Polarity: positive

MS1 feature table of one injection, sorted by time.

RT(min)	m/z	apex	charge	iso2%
16.07	553.541	8.1e1	-	-
16.07	678.671	7.5e1	1	-
16.07	551.520	6.8e1	-	-
16.07	694.693	5.1e1	-	-
16.07	393.298	2.7e1	-	-
16.08	571.564	2.8e1	-	-
16.08	284.302	2.3e1	-	-
16.09	672.632	8.0e1	-	-
16.09	327.242	1.5e1	-	-
16.10	607.601	9.2e1	-	-
16.10	482.461	4.5e1	-	-
16.10	730.730	3.9e1	-	-
16.10	715.613	2.7e1	-	-
16.10	443.334	2.0e1	-	-
16.11	688.659	7.8e1	-	-
16.11	591.573	7.5e1	-	-
16.11	615.546	7.3e1	-	-
16.11	385.281	2.3e1	-	-
16.12	144.988	9.5e1	-	-
16.12	692.696	8.9e1	-	-
16.12	651.651	6.0e1	-	-
16.12	720.705	4.2e1	-	-
16.12	507.463	3.1e1	-	-
16.12	744.721	3.1e1	-	-
16.12	557.468	2.5e1	-	-
16.12	581.572	9.6e1	-	-
16.12	145.957	2.9e1	-	-
16.12	494.816	2.0e1	-	-
16.13	512.515	7.7e1	-	-
16.13	642.591	6.8e1	-	-
16.13	141.982	5.7e1	-	-
16.13	525.511	5.4e1	-	-
16.13	555.576	4.9e1	-	-
16.13	506.462	4.6e1	-	-
16.13	710.653	2.4e1	-	-
16.13	752.669	1.1e1	-	-
16.14	630.593	9.6e1	-	-
16.14	579.557	8.0e1	-	-
16.14	565.555	7.8e1	-	-
16.14	614.564	7.3e1	-	-
16.14	714.667	3.7e1	-	-
16.15	143.963	7.0e1	-	-
16.15	112.520	3.1e1	-	-
16.16	540.539	9.7e1	-	-
16.16	605.583	9.1e1	-	-
16.16	676.656	8.1e1	-	-
16.16	103.956	2.4e1	-	-
16.16	129.988	2.2e1	-	-
16.16	490.441	2.1e1	-	-
16.17	226.958	6.1e1	-	-
16.17	184.992	9.7e1	-	-
16.17	624.620	9.5e1	-	-
16.17	652.654	8.0e1	-	-
16.17	556.577	6.9e1	-	-
16.17	546.490	5.9e1	-	-
16.17	603.548	5.8e1	-	-
16.18	595.600	9.3e1	-	-
16.18	526.524	9.3e1	-	-
16.18	633.592	7.5e1	-	-
16.18	572.515	5.4e1	-	-
16.19	574.525	8.8e1	-	-
16.19	635.621	8.0e1	-	-
16.19	647.617	7.5e1	-	-
16.19	601.539	6.0e1	-	-
16.19	499.505	2.4e1	-	-
16.20	548.516	8.9e1	-	-
16.20	728.711	3.4e1	-	-
16.20	498.899	2.1e1	-	-
16.21	593.574	9.6e1	-	-
16.21	674.652	8.8e1	-	-
16.21	719.708	3.9e1	-	-
16.21	746.728	3.2e1	-	-
16.21	103.951	2.7e1	-	-
16.22	672.647	7.7e1	-	-
16.22	523.483	3.7e1	-	-
16.22	511.489	3.4e1	-	-
16.23	698.667	4.3e1	-	-
16.23	686.651	6.8e1	1	-
16.23	617.561	6.8e1	-	-
16.23	656.601	6.2e1	-	-
16.23	738.702	3.3e1	-	-
16.23	707.715	2.9e1	-	-
16.24	539.525	5.1e1	-	-
16.24	864.697	2.2e1	-	-
16.24	454.428	2.0e1	-	-
16.25	660.630	8.9e1	-	-
16.25	591.562	8.7e1	-	-
16.25	621.608	8.0e1	-	-
16.25	508.477	7.1e1	-	-
16.25	532.479	4.8e1	-	-
16.25	728.699	4.1e1	-	-
16.25	693.681	3.3e1	-	-
16.25	507.449	2.7e1	-	-
16.25	691.582	2.2e1	-	-
16.26	651.650	6.7e1	-	-
16.26	146.982	5.1e1	-	-
16.26	147.937	2.2e1	-	-
16.26	385.273	2.0e1	-	-
16.27	626.572	6.6e1	-	-
16.27	338.354	4.5e1	-	-
